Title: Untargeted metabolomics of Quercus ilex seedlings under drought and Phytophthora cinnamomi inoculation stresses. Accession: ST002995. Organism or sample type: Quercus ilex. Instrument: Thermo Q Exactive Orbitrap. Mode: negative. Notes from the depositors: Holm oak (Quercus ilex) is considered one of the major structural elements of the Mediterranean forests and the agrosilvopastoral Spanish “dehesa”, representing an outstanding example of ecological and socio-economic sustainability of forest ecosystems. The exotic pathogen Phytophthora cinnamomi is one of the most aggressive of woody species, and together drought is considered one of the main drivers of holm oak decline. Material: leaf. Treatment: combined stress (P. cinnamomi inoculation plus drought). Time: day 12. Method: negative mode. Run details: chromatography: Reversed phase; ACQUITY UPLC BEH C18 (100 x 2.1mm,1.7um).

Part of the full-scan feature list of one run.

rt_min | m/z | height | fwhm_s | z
4.96 | 479.1668 | 4.8e5 | 4 | -
4.96 | 617.1294 | 4.7e5 | 6 | 1
4.96 | 811.2811 | 3.7e5 | 7 | 1
4.97 | 201.1131 | 2.0e6 | 3 | -
4.97 | 473.1660 | 1.1e6 | 3 | -
4.97 | 659.1981 | 7.8e5 | 5 | -
4.97 | 373.0925 | 5.9e5 | 3 | -
4.97 | 365.1810 | 5.1e5 | 6 | -
4.97 | 451.0877 | 4.8e5 | 3 | -
4.98 | 393.1764 | 3.0e6 | 5 | 1
4.98 | 545.2081 | 1.2e6 | 4 | -
4.98 | 461.1646 | 1.0e6 | 3 | 1
4.98 | 555.1350 | 8.5e5 | 5 | -
4.98 | 439.1454 | 7.7e5 | 3 | -
4.98 | 355.1032 | 7.5e5 | 4 | -
4.98 | 295.1183 | 5.9e5 | 3 | -
4.98 | 363.1084 | 5.4e5 | 6 | -
4.98 | 439.1608 | 4.5e5 | 2 | -
4.98 | 445.1480 | 4.1e5 | 3 | -
4.98 | 304.1397 | 4.0e5 | 3 | -
4.98 | 528.1989 | 3.6e5 | 4 | -
4.98 | 197.9631 | 3.5e5 | 16 | -
5.00 | 539.1765 | 3.2e6 | 6 | 1
5.00 | 267.0459 | 2.0e6 | 4 | 1
5.00 | 587.1975 | 1.5e6 | 3 | 1
5.00 | 85.0658 | 1.4e6 | 4 | -
5.00 | 275.9935 | 1.3e6 | 4 | -
5.00 | 555.2079 | 8.0e5 | 4 | 1
5.00 | 353.1189 | 7.9e5 | 6 | -
5.00 | 189.0299 | 7.4e5 | 7 | -
5.00 | 311.1345 | 5.8e5 | 2 | -
5.00 | 479.2493 | 5.3e5 | 3 | -
5.00 | 316.0611 | 4.9e5 | 2 | -
5.00 | 595.0936 | 4.9e5 | 3 | -
5.00 | 271.1357 | 4.4e5 | 4 | -
5.00 | 230.9962 | 4.4e5 | 3 | -
5.00 | 335.0333 | 4.3e5 | 7 | -
5.00 | 305.0300 | 4.2e5 | 3 | -
5.01 | 541.1925 | 3.7e6 | 3 | 1
5.01 | 609.1093 | 1.8e6 | 4 | 1
5.01 | 439.1064 | 1.7e6 | 3 | 1
5.01 | 525.2182 | 1.5e6 | 4 | 1
5.01 | 261.0290 | 1.3e6 | 7 | 1
5.01 | 405.1300 | 1.0e6 | 6 | 1
5.01 | 627.1717 | 8.9e5 | 3 | -
5.01 | 319.0173 | 8.3e5 | 7 | -
5.01 | 360.1087 | 6.4e5 | 2 | -
5.01 | 259.1185 | 5.7e5 | 5 | -
5.01 | 609.1808 | 5.1e5 | 4 | -
5.01 | 665.3028 | 4.5e5 | 3 | -
5.01 | 270.9888 | 4.0e5 | 7 | -
5.01 | 281.9595 | 3.9e5 | 5 | -
5.01 | 593.2067 | 3.9e5 | 4 | -
5.01 | 329.0164 | 3.8e5 | 7 | -
5.01 | 363.1294 | 3.6e5 | 3 | -
5.03 | 579.2289 | 2.6e6 | 5 | 1
5.03 | 377.1814 | 2.5e6 | 3 | -
5.03 | 527.2342 | 2.2e6 | 3 | -
5.03 | 443.1550 | 1.8e6 | 4 | -
5.03 | 647.2162 | 8.0e5 | 4 | 1
5.03 | 303.1348 | 6.1e5 | 3 | -
5.03 | 363.1659 | 5.7e5 | 5 | -
5.03 | 579.1719 | 5.6e5 | 4 | -
5.03 | 563.1399 | 4.0e5 | 3 | -
5.03 | 631.1997 | 3.7e5 | 4 | -
5.04 | 287.0672 | 2.3e6 | 3 | 1
5.04 | 112.9816 | 2.3e6 | 16 | -
5.04 | 375.1657 | 2.2e6 | 3 | 1
5.04 | 563.2340 | 1.9e6 | 3 | 1
5.04 | 353.0875 | 1.6e6 | 3 | -
5.04 | 525.1608 | 6.5e5 | 3 | -
5.04 | 569.1866 | 5.1e5 | 10 | -
5.04 | 451.2184 | 5.1e5 | 4 | -
5.04 | 295.0801 | 4.3e5 | 6 | -
5.05 | 313.0563 | 3.8e6 | 3 | -
5.05 | 199.0974 | 1.7e6 | 3 | -
5.05 | 493.1925 | 1.4e6 | 3 | 1
5.05 | 197.0453 | 1.1e6 | 3 | -
5.05 | 523.1449 | 6.1e5 | 4 | -
5.05 | 275.0196 | 5.4e5 | 3 | -
5.05 | 271.1186 | 4.9e5 | 3 | -
5.05 | 245.1028 | 4.3e5 | 4 | -
5.05 | 421.1363 | 3.9e5 | 4 | -
5.05 | 689.2119 | 3.9e5 | 3 | -
5.05 | 273.0040 | 3.8e5 | 3 | -
5.07 | 631.0936 | 2.2e6 | 3 | 1
5.07 | 467.1192 | 1.1e6 | 4 | 1
5.07 | 531.0388 | 9.9e5 | 3 | -
5.08 | 505.0965 | 1.7e6 | 3 | -
5.08 | 305.1239 | 1.3e6 | 3 | -
5.08 | 269.1004 | 1.3e6 | 3 | -
5.08 | 497.1696 | 9.8e5 | 4 | -
5.08 | 407.1094 | 9.1e5 | 5 | -
5.08 | 299.0899 | 5.8e5 | 3 | -
5.08 | 489.0798 | 5.2e5 | 3 | -
5.08 | 481.0991 | 4.7e5 | 4 | -
5.08 | 437.1084 | 4.6e5 | 8 | -
5.08 | 91.4607 | 4.2e5 | 5 | -
5.08 | 459.0911 | 3.9e5 | 3 | -
5.08 | 395.1554 | 3.6e5 | 3 | -
5.09 | 281.1392 | 3.0e6 | 3 | 1
5.09 | 517.1377 | 2.7e6 | 4 | 1
5.09 | 503.1225 | 2.6e6 | 4 | 1
5.09 | 448.1820 | 2.4e6 | 4 | 1
5.09 | 551.1510 | 1.9e6 | 3 | 1
5.09 | 495.1506 | 1.8e6 | 4 | 1
5.09 | 485.1875 | 1.6e6 | 3 | -
5.09 | 215.0924 | 1.5e6 | 3 | -
5.09 | 471.1716 | 9.9e5 | 5 | -
5.09 | 530.1085 | 9.5e5 | 3 | -
5.09 | 447.1504 | 8.3e5 | 4 | -
5.09 | 537.1733 | 6.5e5 | 5 | -
5.09 | 529.2498 | 5.1e5 | 2 | -
5.09 | 107.8000 | 4.6e5 | 3 | -
5.09 | 321.1009 | 3.8e5 | 3 | -
5.11 | 565.1170 | 2.3e6 | 3 | 1
5.11 | 481.1714 | 1.9e6 | 3 | -
5.11 | 407.0620 | 9.9e5 | 3 | -
5.11 | 287.1498 | 8.2e5 | 4 | -
5.11 | 439.1456 | 6.7e5 | 3 | -
5.11 | 165.0555 | 6.0e5 | 4 | -
5.11 | 435.2231 | 5.0e5 | 4 | -
5.11 | 549.1019 | 3.9e5 | 3 | -
5.12 | 119.0501 | 3.0e6 | 4 | -
5.12 | 539.1766 | 3.0e6 | 7 | 1
5.12 | 405.1301 | 2.5e6 | 3 | -
5.12 | 361.1402 | 1.4e6 | 3 | -
5.12 | 257.1029 | 1.2e6 | 6 | -
5.12 | 175.0974 | 9.5e5 | 3 | -
5.12 | 553.1921 | 8.8e5 | 4 | 1
5.12 | 475.1326 | 8.7e5 | 3 | -
5.12 | 523.1813 | 8.2e5 | 6 | 1
5.12 | 464.0958 | 7.2e5 | 4 | -
5.12 | 521.1871 | 6.6e5 | 3 | -
5.12 | 507.1869 | 5.1e5 | 3 | -
5.12 | 653.1694 | 4.4e5 | 4 | -
5.12 | 555.1714 | 4.2e5 | 4 | -
5.12 | 515.1399 | 4.2e5 | 7 | -
5.12 | 607.1640 | 3.6e5 | 12 | -
5.13 | 613.1924 | 3.2e6 | 3 | 1
5.13 | 441.0824 | 3.0e6 | 3 | 1
5.13 | 311.0382 | 2.0e6 | 3 | -
5.13 | 197.0454 | 1.8e6 | 3 | -
5.13 | 305.0300 | 1.1e6 | 3 | -
5.13 | 391.1609 | 7.0e5 | 9 | 1
5.13 | 423.1871 | 5.0e5 | 4 | -
5.13 | 357.1189 | 4.5e5 | 3 | -
5.15 | 385.1137 | 3.1e6 | 4 | 1
5.15 | 583.1852 | 2.9e6 | 3 | 1
5.15 | 507.2077 | 2.0e6 | 3 | 1
5.15 | 734.1226 | 1.6e6 | 3 | 2
5.15 | 567.1682 | 1.3e6 | 7 | 1
5.15 | 395.1920 | 8.2e5 | 5 | -
5.15 | 555.0751 | 8.0e5 | 3 | 1
5.15 | 469.1925 | 7.8e5 | 3 | -
5.15 | 451.2184 | 7.1e5 | 7 | -
5.15 | 525.1974 | 6.3e5 | 4 | -
5.15 | 339.1291 | 5.9e5 | 3 | -
5.15 | 441.1762 | 5.4e5 | 3 | -
5.15 | 505.1697 | 4.8e5 | 3 | -
5.15 | 575.1949 | 4.5e5 | 3 | -
5.15 | 571.2019 | 4.5e5 | 4 | -
5.15 | 487.1819 | 4.1e5 | 2 | -
5.16 | 161.0243 | 2.2e6 | 4 | -
5.16 | 379.1142 | 8.5e5 | 3 | -
5.16 | 665.2449 | 7.0e5 | 4 | 1
5.16 | 247.0245 | 6.1e5 | 3 | -
5.16 | 295.0820 | 6.0e5 | 3 | -
5.16 | 361.1503 | 4.5e5 | 4 | -
5.18 | 443.1556 | 3.9e6 | 3 | 1
5.18 | 226.9783 | 3.5e6 | 147 | -
5.18 | 527.2341 | 1.9e6 | 6 | 1
5.18 | 491.0573 | 1.4e6 | 3 | 1
5.18 | 507.0726 | 1.2e6 | 3 | -
5.18 | 285.1342 | 1.1e6 | 4 | -
5.18 | 485.0911 | 9.3e5 | 3 | -
5.18 | 429.0824 | 8.8e5 | 3 | -
5.18 | 471.0232 | 7.3e5 | 3 | -
5.18 | 134.8945 | 6.0e5 | 16 | -
5.18 | 516.0201 | 4.9e5 | 3 | -
5.18 | 687.2501 | 4.2e5 | 4 | -
5.18 | 543.1922 | 4.1e5 | 3 | -
5.18 | 132.8678 | 3.7e5 | 41 | -
5.18 | 417.1401 | 3.6e5 | 4 | -
5.19 | 199.0975 | 3.7e6 | 4 | -
5.19 | 591.1505 | 2.4e6 | 3 | 1
5.19 | 567.2079 | 9.1e5 | 3 | -
5.19 | 275.1136 | 5.2e5 | 3 | -
5.19 | 451.1820 | 4.3e5 | 3 | -
5.19 | 319.1033 | 3.6e5 | 4 | -
5.20 | 420.0936 | 6.1e5 | 3 | -
5.20 | 549.1819 | 4.3e5 | 3 | -
5.20 | 309.8793 | 3.7e5 | 34 | -
5.22 | 485.1876 | 1.3e6 | 3 | 1
5.22 | 293.1007 | 9.9e5 | 3 | -
5.22 | 495.1511 | 8.1e5 | 4 | -
5.22 | 501.1014 | 5.3e5 | 3 | -
5.22 | 339.1059 | 3.9e5 | 3 | -
5.23 | 627.2291 | 2.3e6 | 3 | 1
5.23 | 581.2230 | 1.2e6 | 3 | -
5.23 | 423.1873 | 7.8e5 | 4 | -
5.23 | 171.0661 | 7.7e5 | 3 | -
5.23 | 419.1559 | 5.3e5 | 4 | -
5.23 | 197.9631 | 4.9e5 | 20 | -
5.23 | 127.0764 | 4.5e5 | 3 | -
5.23 | 447.1870 | 3.6e5 | 5 | -
5.24 | 206.0821 | 3.4e6 | 4 | 1
5.24 | 563.2339 | 1.5e6 | 3 | 1
5.24 | 625.1405 | 1.2e6 | 4 | 1
5.24 | 191.0349 | 1.1e6 | 3 | -
5.24 | 333.1553 | 8.1e5 | 3 | -
5.24 | 631.2221 | 6.9e5 | 3 | -
5.24 | 435.1297 | 6.3e5 | 3 | -
5.26 | 235.9259 | 2.7e6 | 141 | 1
5.26 | 415.1121 | 2.2e6 | 3 | -
5.26 | 537.1974 | 2.0e6 | 3 | 1
5.26 | 453.1014 | 1.5e6 | 4 | -
5.26 | 201.1131 | 1.2e6 | 4 | -
5.26 | 483.0908 | 1.0e6 | 3 | -
5.26 | 433.2082 | 7.6e5 | 3 | 1
5.26 | 599.2003 | 4.9e5 | 3 | -
5.26 | 465.1035 | 4.6e5 | 3 | -
5.26 | 435.2235 | 4.6e5 | 6 | -
5.26 | 284.9157 | 4.4e5 | 25 | -
5.26 | 399.0946 | 4.2e5 | 3 | -
5.26 | 439.1820 | 4.2e5 | 3 | -
5.26 | 379.1396 | 3.9e5 | 3 | -
5.26 | 439.1606 | 3.6e5 | 3 | -
5.27 | 112.9822 | 2.5e6 | 6 | -
5.27 | 317.1027 | 1.7e6 | 3 | -
5.27 | 285.1342 | 1.5e6 | 3 | -
5.27 | 493.1348 | 1.3e6 | 6 | 1
5.27 | 182.0820 | 1.2e6 | 3 | -
5.27 | 441.0825 | 9.1e5 | 3 | -
5.27 | 353.1215 | 8.7e5 | 3 | -
5.27 | 453.1527 | 6.5e5 | 3 | -
5.27 | 673.2135 | 6.0e5 | 3 | -
5.27 | 477.0675 | 5.6e5 | 3 | -
5.27 | 217.1080 | 5.1e5 | 4 | -
5.27 | 607.1277 | 4.2e5 | 6 | -
5.27 | 154.9282 | 3.8e5 | 21 | -
5.27 | 481.0984 | 3.6e5 | 4 | -
5.28 | 611.1225 | 2.1e6 | 3 | 1
5.28 | 461.1662 | 1.8e6 | 5 | 1
5.28 | 267.0848 | 1.8e6 | 4 | -
5.28 | 495.2082 | 1.3e6 | 6 | 1
5.28 | 427.1817 | 1.2e6 | 4 | -
5.28 | 565.1171 | 1.2e6 | 2 | -
5.28 | 555.2077 | 1.0e6 | 6 | 1
5.28 | 451.1242 | 8.9e5 | 5 | -
5.28 | 145.9307 | 7.0e5 | 141 | -
5.28 | 337.0928 | 7.0e5 | 4 | -
5.28 | 195.0661 | 6.7e5 | 4 | -
5.28 | 125.0970 | 4.1e5 | 2 | -
5.28 | 261.1341 | 3.6e5 | 6 | -
5.30 | 391.1033 | 1.5e6 | 4 | 1
5.30 | 301.0356 | 1.1e6 | 4 | -
5.30 | 371.0379 | 7.2e5 | 3 | -
5.30 | 398.0877 | 7.0e5 | 3 | -
5.30 | 569.1869 | 6.7e5 | 5 | -
5.30 | 401.0275 | 5.7e5 | 3 | -
5.30 | 463.1470 | 5.3e5 | 3 | -
5.30 | 525.1604 | 5.3e5 | 6 | -
5.30 | 535.2028 | 5.1e5 | 4 | -
5.30 | 445.1348 | 4.4e5 | 4 | -
5.31 | 233.0429 | 3.0e6 | 3 | 1
5.31 | 597.2186 | 1.7e6 | 3 | -
5.31 | 147.0450 | 1.5e6 | 3 | -
5.31 | 119.0500 | 1.4e6 | 3 | -
5.31 | 551.2127 | 1.3e6 | 4 | -
5.31 | 263.0324 | 1.1e6 | 3 | -
5.31 | 377.1814 | 8.2e5 | 4 | -
5.31 | 285.0144 | 6.9e5 | 3 | -
5.31 | 443.0595 | 6.2e5 | 3 | -
5.31 | 329.0664 | 4.7e5 | 3 | -
5.33 | 357.0614 | 1.9e6 | 4 | -
5.33 | 471.0544 | 1.3e6 | 4 | -
5.33 | 549.1722 | 9.8e5 | 2 | -
5.33 | 477.1225 | 9.0e5 | 3 | -
5.33 | 391.1612 | 8.0e5 | 6 | -
5.33 | 507.1121 | 7.4e5 | 3 | -
5.33 | 403.0670 | 7.0e5 | 4 | -
5.33 | 553.2136 | 5.0e5 | 6 | -
5.33 | 355.0458 | 4.5e5 | 3 | -
5.33 | 371.1343 | 4.1e5 | 4 | -
5.33 | 499.2394 | 4.1e5 | 6 | -
5.33 | 501.1015 | 4.0e5 | 3 | -
5.34 | 441.1612 | 3.8e6 | 3 | 1
5.34 | 259.1661 | 2.5e6 | 3 | -
5.34 | 361.1403 | 1.5e6 | 4 | -
5.34 | 231.0273 | 1.4e6 | 3 | -
5.34 | 413.1452 | 1.2e6 | 4 | 1
5.34 | 617.1138 | 1.0e6 | 3 | -
5.34 | 505.0963 | 6.7e5 | 4 | 1
5.34 | 509.1480 | 4.9e5 | 5 | -
5.34 | 282.9988 | 4.9e5 | 3 | -
5.34 | 479.1185 | 3.6e5 | 4 | -
5.34 | 399.1293 | 3.6e5 | 3 | -
5.34 | 609.1447 | 3.6e5 | 3 | -
5.34 | 547.1065 | 3.6e5 | 3 | -
5.35 | 271.1163 | 1.4e6 | 3 | -
5.35 | 447.1506 | 1.2e6 | 4 | -
5.35 | 475.1328 | 1.0e6 | 3 | -
5.35 | 495.1509 | 9.7e5 | 4 | 1
5.35 | 170.9853 | 9.6e5 | 3 | -
5.35 | 284.0352 | 7.2e5 | 3 | -
5.35 | 301.1056 | 6.9e5 | 3 | -
5.35 | 254.1010 | 5.8e5 | 3 | -
5.35 | 343.1394 | 5.4e5 | 4 | -
5.35 | 231.1235 | 3.8e5 | 4 | -
5.37 | 465.1763 | 2.5e6 | 3 | -
5.37 | 393.1556 | 2.2e6 | 4 | 1
5.37 | 110.9757 | 1.9e6 | 20 | -
5.37 | 419.1709 | 1.7e6 | 2 | -
5.37 | 427.1819 | 1.5e6 | 3 | 1
5.37 | 327.1083 | 1.3e6 | 3 | -
5.37 | 269.1006 | 1.0e6 | 3 | -
5.37 | 305.1603 | 8.8e5 | 3 | -
5.37 | 273.0980 | 8.7e5 | 5 | -
5.37 | 665.2449 | 4.4e5 | 6 | -
5.37 | 115.0034 | 4.1e5 | 8 | -
5.37 | 373.1488 | 4.0e5 | 3 | -
5.37 | 495.1695 | 3.9e5 | 3 | -
5.37 | 499.1457 | 3.8e5 | 2 | -
5.37 | 309.0745 | 3.6e5 | 8 | -
5.37 | 601.2130 | 3.5e5 | 4 | -
5.38 | 175.0247 | 3.7e6 | 7 | 1
5.38 | 449.1088 | 1.2e6 | 3 | -
5.38 | 481.1349 | 1.1e6 | 6 | -
5.38 | 415.1245 | 1.0e6 | 3 | -
5.38 | 491.1920 | 8.2e5 | 3 | -
5.38 | 209.0817 | 4.0e5 | 3 | -
5.39 | 501.1591 | 4.1e6 | 4 | -
5.39 | 112.9817 | 2.6e6 | 20 | -
5.39 | 605.1853 | 1.5e6 | 3 | -
5.39 | 485.1431 | 8.7e5 | 3 | -
5.39 | 589.1688 | 8.4e5 | 3 | -
5.39 | 433.0411 | 7.0e5 | 6 | -
5.39 | 559.1795 | 5.9e5 | 3 | -
5.39 | 575.1166 | 5.3e5 | 3 | -
5.39 | 398.0878 | 5.2e5 | 3 | -
5.39 | 289.0830 | 4.7e5 | 3 | -
5.39 | 547.0707 | 4.6e5 | 4 | -
5.39 | 357.0703 | 4.1e5 | 3 | -
5.39 | 547.1567 | 3.8e5 | 3 | -
5.41 | 521.1770 | 2.6e6 | 5 | 1
5.41 | 433.2082 | 1.4e6 | 4 | 1
5.41 | 138.0195 | 1.3e6 | 4 | -
5.41 | 407.1345 | 1.2e6 | 3 | -
5.41 | 455.1536 | 1.2e6 | 3 | -
5.41 | 501.1957 | 5.9e5 | 3 | -
5.41 | 489.1973 | 5.0e5 | 3 | -
5.41 | 193.0505 | 5.0e5 | 4 | -
5.41 | 333.1552 | 4.3e5 | 3 | -
5.42 | 363.1658 | 3.1e6 | 4 | 1
5.42 | 204.0664 | 1.0e6 | 3 | -
5.42 | 521.2018 | 1.0e6 | 2 | -
5.42 | 363.1296 | 9.1e5 | 3 | -
5.42 | 431.1537 | 7.5e5 | 6 | -
5.42 | 517.1915 | 5.4e5 | 5 | -
5.42 | 315.0720 | 5.3e5 | 3 | -
5.42 | 495.2082 | 3.7e5 | 6 | -
5.44 | 551.2123 | 1.9e6 | 4 | 1
5.44 | 469.1689 | 1.1e6 | 5 | -
5.44 | 211.0611 | 7.9e5 | 3 | -
5.44 | 497.2030 | 7.0e5 | 7 | -
5.44 | 513.1603 | 6.7e5 | 3 | -
5.44 | 579.1924 | 6.4e5 | 7 | -
5.44 | 126.9049 | 4.9e5 | 72 | -
5.44 | 500.1839 | 4.6e5 | 9 | -
5.45 | 461.1664 | 4.0e6 | 3 | 1
5.45 | 110.9757 | 3.7e6 | 5 | -
5.45 | 553.1746 | 3.7e6 | 3 | 1
5.45 | 414.0617 | 2.3e6 | 3 | 1
5.45 | 537.1593 | 2.1e6 | 4 | 1
5.45 | 232.9442 | 1.3e6 | 54 | -
5.45 | 463.2550 | 1.2e6 | 3 | -
5.45 | 529.1532 | 8.1e5 | 3 | -
5.45 | 475.1588 | 7.8e5 | 3 | -
5.45 | 413.1452 | 7.5e5 | 5 | -
5.45 | 226.9274 | 7.4e5 | 53 | -
5.45 | 131.9442 | 6.7e5 | 6 | -
5.45 | 254.9263 | 6.7e5 | 53 | -
5.45 | 309.1189 | 6.4e5 | 3 | -
5.45 | 118.9266 | 6.4e5 | 16 | -
5.45 | 627.2289 | 6.2e5 | 6 | 1
5.45 | 420.0276 | 5.8e5 | 3 | -
5.45 | 603.1735 | 5.0e5 | 3 | -
5.45 | 384.9351 | 4.9e5 | 8 | -
5.45 | 879.2139 | 4.8e5 | 3 | -
5.45 | 386.0668 | 4.6e5 | 3 | -
5.45 | 248.9091 | 4.6e5 | 9 | -
5.45 | 482.0491 | 4.4e5 | 3 | -
5.45 | 513.1379 | 4.2e5 | 3 | -
5.45 | 497.2238 | 3.9e5 | 7 | -
5.45 | 322.9133 | 3.6e5 | 4 | -
5.46 | 235.0222 | 1.3e6 | 3 | -
5.46 | 641.1357 | 9.5e5 | 3 | -
5.46 | 555.2078 | 5.5e5 | 6 | -
5.46 | 285.1343 | 4.8e5 | 5 | -
